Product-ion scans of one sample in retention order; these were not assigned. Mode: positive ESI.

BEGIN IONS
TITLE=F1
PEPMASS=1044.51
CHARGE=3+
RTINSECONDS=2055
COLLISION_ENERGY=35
1261.83 100
973.70 81
1326.32 17
1361.96 13
997.34 11
610.26 6
1317.40 5
1459.92 4
1077.56 4
967.68 3
1279.62 3
END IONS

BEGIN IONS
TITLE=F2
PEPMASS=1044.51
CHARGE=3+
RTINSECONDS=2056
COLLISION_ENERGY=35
1262.02 100
973.80 82
997.49 16
1326.33 16
1361.81 16
610.30 7
1459.95 6
1317.30 5
1261.28 5
1327.12 5
1113.29 4
1362.63 4
1078.17 4
END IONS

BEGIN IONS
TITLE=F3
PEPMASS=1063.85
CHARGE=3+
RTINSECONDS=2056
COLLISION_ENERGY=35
1290.82 100
993.01 88
1016.71 21
1390.85 16
1355.64 11
1355.02 8
1106.69 7
1291.63 7
1142.24 6
1346.15 5
610.25 5
1308.56 4
1489.29 4
1346.80 4
986.97 3
END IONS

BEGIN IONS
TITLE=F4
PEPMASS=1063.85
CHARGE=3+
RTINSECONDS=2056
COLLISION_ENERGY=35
993.18 100
1291.25 81
1290.51 34
1016.84 20
1355.38 16
1390.91 13
610.30 6
1391.65 6
1356.11 6
1488.92 6
1106.47 4
1107.13 4
1142.21 4
1346.22 4
987.04 3
978.35 3
END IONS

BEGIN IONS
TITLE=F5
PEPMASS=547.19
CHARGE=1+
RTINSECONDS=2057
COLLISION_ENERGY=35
204.98 100
188.06 44
206.04 25
188.99 18
309.30 5
529.35 3
END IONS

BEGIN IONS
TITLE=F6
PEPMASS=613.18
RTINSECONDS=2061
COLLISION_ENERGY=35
595.16 100
577.19 57
559.10 8
475.24 8
493.07 4
457.13 3
END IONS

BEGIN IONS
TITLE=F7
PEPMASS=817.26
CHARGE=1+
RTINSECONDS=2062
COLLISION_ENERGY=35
595.08 100
612.97 76
577.15 56
559.18 13
475.18 11
457.14 7
773.72 6
800.89 6
779.72 6
541.24 5
327.16 4
492.74 4
789.36 3
771.80 3
END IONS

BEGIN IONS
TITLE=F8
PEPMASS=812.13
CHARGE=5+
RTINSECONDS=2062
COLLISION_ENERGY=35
788.47 100
801.65 72
795.72 59
792.78 40
974.88 40
798.21 31
784.86 23
796.53 18
780.04 17
789.44 9
793.51 9
924.79 8
920.31 6
799.65 6
959.15 5
794.47 4
855.09 4
897.62 4
786.48 3
965.91 3
END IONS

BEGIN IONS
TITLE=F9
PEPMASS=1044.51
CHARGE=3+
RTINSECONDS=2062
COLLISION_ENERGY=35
973.81 100
1262.20 82
1261.55 42
1361.91 17
997.51 17
1326.87 12
1326.14 10
610.34 7
1077.65 6
1459.90 6
1317.33 6
1362.63 4
1411.47 4
974.98 3
967.94 3
END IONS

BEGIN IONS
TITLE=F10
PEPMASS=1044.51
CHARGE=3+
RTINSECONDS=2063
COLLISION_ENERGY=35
973.70 100
1261.55 74
1262.17 67
997.43 20
1459.88 13
1326.71 11
1361.60 10
1362.29 10
610.33 9
1326.04 8
1317.31 5
1279.66 5
1113.23 4
1077.40 3
END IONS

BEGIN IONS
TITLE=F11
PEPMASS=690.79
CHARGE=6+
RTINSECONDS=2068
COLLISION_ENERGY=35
780.24 100
671.76 87
668.95 76
893.19 46
659.35 44
776.63 34
806.76 29
806.06 27
749.64 23
799.69 20
893.95 19
783.28 19
823.79 18
665.97 17
747.80 17
934.42 17
888.58 17
807.61 14
678.76 14
852.37 14
929.89 13
800.58 13
853.43 13
768.05 13
386.32 13
802.20 12
802.88 12
655.87 12
711.30 12
739.23 11
918.86 11
733.38 11
750.57 10
790.94 10
777.64 10
794.54 10
END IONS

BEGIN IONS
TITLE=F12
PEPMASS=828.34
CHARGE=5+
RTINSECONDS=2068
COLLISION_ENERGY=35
974.93 100
802.38 47
805.80 44
970.28 25
934.08 22
818.20 16
970.97 14
816.27 14
812.88 12
798.64 11
1003.19 11
999.25 9
893.30 9
929.57 9
994.56 9
919.12 8
819.28 7
808.12 7
958.54 7
815.13 7
814.46 6
990.57 6
799.36 6
800.38 5
966.22 5
907.80 5
934.92 5
1004.06 5
896.80 5
797.25 5
1009.48 5
1250.78 4
919.98 4
995.39 4
967.49 4
918.33 4
END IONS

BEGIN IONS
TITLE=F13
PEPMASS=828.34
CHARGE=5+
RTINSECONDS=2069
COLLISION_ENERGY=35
975.09 100
805.92 87
802.29 47
970.58 34
934.00 26
1003.67 21
818.34 17
918.82 15
798.90 12
999.13 10
965.71 10
919.70 10
974.34 9
893.66 8
816.29 8
814.58 7
994.56 7
934.77 7
929.34 7
897.54 7
815.32 7
1007.32 6
930.13 6
1050.13 5
819.44 5
812.90 5
817.08 5
793.36 5
964.00 5
848.47 5
1250.87 5
1049.13 5
953.64 5
799.93 5
896.67 4
1256.68 4
END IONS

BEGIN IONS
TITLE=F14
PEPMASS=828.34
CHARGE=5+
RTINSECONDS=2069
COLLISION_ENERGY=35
974.89 100
805.86 61
802.30 51
934.16 35
970.38 30
818.12 24
919.15 16
1003.62 16
814.79 13
999.07 12
812.95 12
929.74 11
798.72 10
994.73 9
897.15 8
963.32 8
893.58 7
965.78 7
819.17 7
815.97 7
1049.17 7
816.87 6
990.56 6
964.10 5
987.67 5
799.38 4
796.71 4
810.83 4
848.35 4
891.35 4
974.24 4
992.34 4
967.49 3
913.08 3
988.44 3
966.42 3
END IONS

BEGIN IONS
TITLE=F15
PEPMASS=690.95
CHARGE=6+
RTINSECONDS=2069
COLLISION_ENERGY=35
671.65 100
668.82 77
780.27 74
659.38 51
803.01 27
806.01 27
747.42 21
893.25 21
680.76 20
799.71 20
739.17 18
776.43 17
681.90 17
806.93 17
665.71 16
852.36 16
823.91 15
893.90 15
655.67 15
784.86 14
807.82 13
791.63 13
802.08 13
848.22 12
800.75 12
934.15 12
749.69 12
750.57 11
790.68 11
386.18 11
794.16 11
888.89 10
890.37 10
751.69 10
768.84 10
748.54 9
END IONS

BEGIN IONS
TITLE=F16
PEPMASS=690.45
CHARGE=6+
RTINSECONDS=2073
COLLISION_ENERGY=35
780.20 100
671.75 88
659.31 81
668.88 67
806.25 64
802.52 31
776.89 27
807.47 27
803.40 26
893.06 26
893.82 25
934.10 23
852.42 23
888.81 22
739.41 22
795.74 21
823.69 21
750.29 21
794.90 21
664.52 20
678.74 20
747.68 19
799.67 19
656.19 19
751.32 19
748.42 16
667.21 15
946.80 15
749.65 15
884.26 15
677.71 15
808.33 15
800.57 15
942.52 14
681.72 14
744.21 14
END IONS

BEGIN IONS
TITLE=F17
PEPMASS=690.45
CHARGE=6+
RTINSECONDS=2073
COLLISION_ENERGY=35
668.92 100
780.07 89
671.44 78
672.10 70
806.28 62
659.16 58
780.75 38
799.48 37
893.83 36
888.89 35
665.82 33
803.00 32
852.75 32
893.12 32
749.88 27
680.45 26
776.53 25
659.87 23
848.18 23
746.05 22
739.06 22
807.60 21
751.54 20
773.55 20
800.68 19
386.27 19
747.40 18
744.62 18
794.42 18
750.62 17
678.61 16
795.69 16
790.73 16
676.68 15
739.82 14
933.74 14
END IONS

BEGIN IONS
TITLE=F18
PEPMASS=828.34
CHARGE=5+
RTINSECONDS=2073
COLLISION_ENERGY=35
974.98 100
805.96 59
802.38 49
970.45 42
934.22 26
818.21 20
999.53 14
819.29 13
918.82 10
798.63 8
813.05 7
814.52 7
908.01 7
965.63 7
994.59 6
953.87 6
1003.34 6
897.33 6
816.51 6
929.55 6
919.57 5
803.20 5
1049.14 5
805.30 5
1004.10 5
995.31 5
793.16 5
796.72 5
815.32 5
1250.72 4
1002.14 4
893.28 4
925.18 4
799.65 4
966.31 4
998.92 4
END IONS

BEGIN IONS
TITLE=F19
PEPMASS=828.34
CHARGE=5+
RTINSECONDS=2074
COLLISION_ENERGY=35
975.05 100
802.40 56
806.14 36
970.40 31
805.53 27
934.16 25
818.09 22
1003.68 19
999.14 18
919.10 15
798.79 14
974.37 13
819.57 11
971.08 11
816.72 10
994.67 10
958.36 9
893.35 9
1049.05 9
818.75 8
814.63 7
897.02 7
812.86 7
929.98 6
992.34 5
1004.43 5
806.99 5
1136.32 5
1251.19 5
1190.78 5
799.96 4
815.64 4
795.14 4
1097.84 4
807.71 4
963.71 4
END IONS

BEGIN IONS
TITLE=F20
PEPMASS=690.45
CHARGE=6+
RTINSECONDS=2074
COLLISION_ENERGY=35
668.84 100
671.72 73
780.16 70
659.28 45
802.72 42
893.72 28
893.08 25
806.20 21
799.27 19
680.42 18
749.90 18
678.81 16
739.09 15
806.94 15
776.74 14
790.27 13
747.48 13
934.29 11
752.10 11
943.07 11
664.25 11
791.50 11
795.96 11
852.19 10
386.23 10
681.53 10
785.23 10
797.41 10
807.73 9
848.26 9
889.47 9
946.49 9
805.02 9
666.17 9
712.03 8
677.19 8
END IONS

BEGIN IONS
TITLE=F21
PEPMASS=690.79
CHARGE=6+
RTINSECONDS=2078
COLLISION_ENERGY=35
671.72 100
780.21 83
668.84 71
893.53 58
659.30 55
806.24 33
681.94 31
799.37 30
739.33 23
803.19 21
776.59 21
807.16 19
852.43 18
751.64 18
665.87 18
800.56 18
848.36 16
749.86 16
823.87 15
678.87 15
801.98 14
680.49 13
804.31 13
795.75 13
797.47 12
746.67 11
787.50 10
656.33 10
386.30 10
676.95 9
747.76 9
788.43 9
777.63 9
934.42 9
794.73 9
918.81 9
END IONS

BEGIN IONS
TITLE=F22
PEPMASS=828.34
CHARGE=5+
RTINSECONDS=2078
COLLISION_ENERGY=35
974.94 100
805.84 56
802.43 29
934.18 25
970.38 21
798.88 12
818.21 12
918.78 11
994.81 11
999.03 10
971.04 8
815.81 8
1003.44 8
819.24 8
801.80 8
814.47 7
919.75 6
1048.95 6
813.09 5
893.22 4
816.70 4
1049.82 4
806.82 4
896.81 4
908.11 4
1250.78 4
965.79 4
953.85 4
1097.80 4
958.43 3
848.25 3
1004.23 3
1256.87 3
992.16 3
929.22 3
END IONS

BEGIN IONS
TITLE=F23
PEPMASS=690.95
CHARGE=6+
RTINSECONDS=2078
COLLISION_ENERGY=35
668.85 100
671.70 82
779.99 46
659.31 43
806.49 41
780.78 33
802.44 27
893.63 24
749.89 23
799.94 20
672.59 20
681.85 19
824.01 18
790.92 16
807.68 15
747.45 15
796.24 15
803.26 15
799.18 14
776.83 14
680.28 13
678.55 12
751.67 12
673.52 11
739.17 11
847.98 11
768.61 11
655.75 10
934.86 10
742.49 10
890.80 10
889.73 10
805.51 10
852.20 10
785.20 9
714.84 8
END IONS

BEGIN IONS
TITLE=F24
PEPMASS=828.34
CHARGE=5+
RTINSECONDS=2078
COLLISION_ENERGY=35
974.72 100
805.83 87
802.42 61
975.42 50
970.77 33
934.13 26
798.86 21
818.46 20
816.41 19
1003.25 17
814.87 16
819.49 13
812.81 12
929.63 11
999.81 10
817.77 10
919.06 10
969.97 10
999.15 8
995.41 8
1007.37 8
1004.18 8
807.00 8
1049.21 8
889.13 7
893.01 7
1098.72 7
893.80 7
807.93 6
811.34 5
848.21 5
966.49 5
1097.80 5
991.15 5
963.57 5
890.89 5
END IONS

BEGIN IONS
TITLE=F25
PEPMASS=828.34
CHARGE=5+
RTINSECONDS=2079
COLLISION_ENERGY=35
974.95 100
805.78 62
802.35 52
970.49 37
934.32 20
1003.36 14
919.35 14
817.91 14
966.09 11
813.11 11
798.87 10
929.57 9
816.36 8
999.46 8
994.51 8
818.70 7
814.59 7
974.29 7
998.79 6
1190.58 6
891.30 5
958.10 5
995.32 5
1097.81 5
893.45 5
990.12 5
808.08 5
912.92 4
812.02 4
986.15 4
797.21 4
958.95 4
896.95 4
969.78 4
1009.91 4
783.70 4
END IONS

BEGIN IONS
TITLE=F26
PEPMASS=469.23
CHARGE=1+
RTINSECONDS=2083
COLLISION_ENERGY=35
433.20 100
307.17 89
374.25 75
265.17 69
290.15 55
452.24 54
434.19 51
373.25 49
177.01 40
332.12 36
331.14 30
349.24 29
397.29 25
248.09 18
247.24 14
291.17 13
451.13 12
205.00 12
415.23 9
221.06 6
144.87 6
385.31 6
403.16 5
379.11 4
257.19 4
198.06 4
204.26 4
416.33 3
END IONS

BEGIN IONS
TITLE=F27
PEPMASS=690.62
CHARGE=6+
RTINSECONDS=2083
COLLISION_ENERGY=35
671.70 100
780.12 83
668.76 56
659.36 48
776.63 39
806.56 28
893.22 28
747.71 24
802.90 23
665.80 20
749.94 19
823.76 17
739.12 17
852.37 17
805.82 15
893.93 15
801.95 15
800.55 14
744.07 13
848.06 12
751.39 12
750.55 12
795.01 12
681.58 11
739.92 11
678.92 11
680.60 10
808.09 10
889.46 10
788.29 10
790.86 10
386.25 10
934.36 10
677.96 9
682.53 9
655.54 9
END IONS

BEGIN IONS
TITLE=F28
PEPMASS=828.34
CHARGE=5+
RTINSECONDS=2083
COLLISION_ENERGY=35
974.84 100
805.79 45
802.37 30
934.12 23
970.68 20
999.11 19
969.97 13
818.06 13
814.56 12
812.81 12
994.66 11
1003.68 10
798.60 9
918.86 9
966.05 8
819.29 8
816.12 6
929.58 6
1048.97 6
806.90 5
848.30 5
991.87 5
739.43 4
781.39 4
817.28 4
1007.67 4
807.78 4
908.60 3
1097.64 3
1190.46 3
932.37 3
913.47 3
897.65 3
896.91 3
1124.10 3
END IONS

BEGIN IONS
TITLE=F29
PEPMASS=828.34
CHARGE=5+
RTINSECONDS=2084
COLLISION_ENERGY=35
974.97 100
805.92 63
802.30 37
934.05 31
970.39 30
818.11 23
975.76 20
819.25 20
1003.73 18
802.97 16
994.74 15
919.23 13
971.27 12
999.26 11
798.86 11
934.94 10
814.69 10
974.28 9
930.26 8
813.25 7
1190.96 7
815.97 7
929.44 6
796.44 6
893.18 6
1196.37 6
897.13 6
953.66 6
966.74 6
1049.08 5
1003.12 5
816.72 5
805.10 5
913.34 5
807.31 4
920.35 4
END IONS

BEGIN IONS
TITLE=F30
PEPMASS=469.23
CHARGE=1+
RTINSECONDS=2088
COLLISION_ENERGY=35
433.23 100
307.15 78
374.19 64
265.12 64
290.13 55
373.25 50
452.29 47
434.24 45
176.96 44
332.15 34
397.14 24
331.19 24
349.29 22
451.31 16
248.18 14
291.22 14
247.08 14
205.12 9
415.33 8
257.14 7
379.23 6
403.30 5
198.16 5
144.92 4
204.17 4
221.15 4
385.29 3
END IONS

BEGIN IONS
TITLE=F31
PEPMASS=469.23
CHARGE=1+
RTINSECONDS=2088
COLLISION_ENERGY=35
434.25 100
374.23 74
375.28 59
307.20 59
265.10 56
433.21 51
308.30 44
291.12 43
290.15 40
452.23 38
332.24 37
176.96 34
453.23 33
266.18 32
435.20 29
373.19 23
248.22 22
333.25 21
331.22 21
398.30 18
349.14 18
350.27 15
397.19 15
178.02 11
247.13 10
451.25 10
249.15 9
205.13 8
416.24 7
324.28 6
415.22 6
292.18 6
221.09 5
145.06 5
257.11 4
404.45 4
END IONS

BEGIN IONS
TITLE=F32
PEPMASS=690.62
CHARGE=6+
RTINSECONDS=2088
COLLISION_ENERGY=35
671.81 100
779.96 52
659.30 46
669.21 44
668.59 36
776.48 34
747.76 27
852.35 23
802.57 22
739.30 21
803.44 20
666.01 19
799.50 19
806.14 18
848.07 17
823.97 17
750.17 17
652.73 15
794.03 15
655.69 14
888.71 14
771.35 14
677.34 14
808.10 14
780.91 13
807.14 13
682.54 13
681.70 13
934.07 13
672.98 12
891.06 12
774.27 12
892.89 12
749.29 12
667.26 12
744.53 12
END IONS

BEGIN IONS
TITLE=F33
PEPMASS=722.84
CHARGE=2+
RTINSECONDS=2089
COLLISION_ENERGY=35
678.18 100
787.28 23
658.29 20
888.22 18
669.25 15
557.35 13
1017.41 10
1256.47 9
628.76 7
428.37 6
686.44 5
858.34 5
587.27 4
698.34 4
704.31 4
870.32 3
END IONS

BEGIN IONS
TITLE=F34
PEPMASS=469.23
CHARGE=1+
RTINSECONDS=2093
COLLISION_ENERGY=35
433.30 100
307.18 81
265.19 55
374.27 55
290.13 52
373.27 47
452.25 44
176.91 37
434.23 37
332.15 34
349.26 26
331.10 24
397.28 22
291.13 17
248.11 14
451.23 13
247.13 13
415.31 10
379.18 5
221.11 5
205.19 4
257.17 4
144.98 4
403.22 4
204.55 3
END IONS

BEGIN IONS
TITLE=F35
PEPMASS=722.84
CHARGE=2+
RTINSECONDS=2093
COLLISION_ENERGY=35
678.23 100
669.18 29
888.32 20
787.31 18
1256.49 17
557.24 14
658.27 14
1017.27 9
628.76 8
428.37 6
858.32 5
698.21 5
870.11 4
704.83 4
END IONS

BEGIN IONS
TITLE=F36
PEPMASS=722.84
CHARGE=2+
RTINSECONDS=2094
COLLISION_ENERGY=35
678.27 100
888.17 21
669.37 19
658.19 18
787.27 17
557.32 14
1256.33 10
1017.45 6
759.23 5
686.26 5
870.21 4
628.75 3
END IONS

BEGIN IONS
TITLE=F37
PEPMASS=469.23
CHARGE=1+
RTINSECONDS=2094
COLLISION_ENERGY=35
434.26 100
308.19 68
374.24 68
375.27 66
266.19 57
433.39 56
453.30 47
265.10 45
291.16 45
307.15 44
435.22 43
452.22 40
290.17 37
177.08 36
332.24 28
333.17 27
350.33 26
398.32 23
177.98 23
248.24 22
373.15 17
331.31 15
249.13 12
397.25 10
451.18 10
205.17 9
247.22 8
244.20 7
292.19 7
349.21 7
415.36 7
416.29 6
221.06 4
432.66 4
458.54 4
380.31 4
END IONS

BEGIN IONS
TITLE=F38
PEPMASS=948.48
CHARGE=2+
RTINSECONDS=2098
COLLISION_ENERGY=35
1424.58 100
713.31 69
814.45 51
1425.75 45
1183.41 24
1028.46 22
1082.32 21
454.23 19
1064.33 18
1165.39 17
1127.47 16
472.23 14
545.31 14
1351.55 14
714.34 11
815.46 10
1029.47 10
799.04 9
868.42 9
1083.38 9
850.39 8
863.56 7
913.56 7
1184.55 7
1166.40 6
1256.47 6
751.25 5
748.51 5
712.63 5
1352.60 4
769.26 4
1065.40 4
930.43 3
1406.72 3
END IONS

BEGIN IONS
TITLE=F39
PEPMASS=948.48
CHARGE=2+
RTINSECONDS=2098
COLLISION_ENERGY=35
1424.66 100
713.37 60
814.48 40
1028.56 23
1183.38 17
1165.36 17
1082.35 15
472.19 13
454.21 11
1127.51 10
868.40 10
1064.44 10
1351.51 9
863.38 8
545.43 8
769.31 7
850.37 6
913.46 6
798.81 6
1256.64 5
748.53 4
751.18 4
1749.71 3
1147.67 3
END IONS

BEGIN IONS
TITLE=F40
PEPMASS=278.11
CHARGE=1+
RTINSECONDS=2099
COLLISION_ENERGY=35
205.96 100
260.03 5
145.93 3
END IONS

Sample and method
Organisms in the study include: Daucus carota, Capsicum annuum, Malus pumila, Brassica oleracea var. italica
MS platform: LTQ-FT (Thermo Fisher Scientific)
Sample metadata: organism: Capsicum annuum; tissue: fruit; isolate: KDRI2022_SE62_KP008
Title: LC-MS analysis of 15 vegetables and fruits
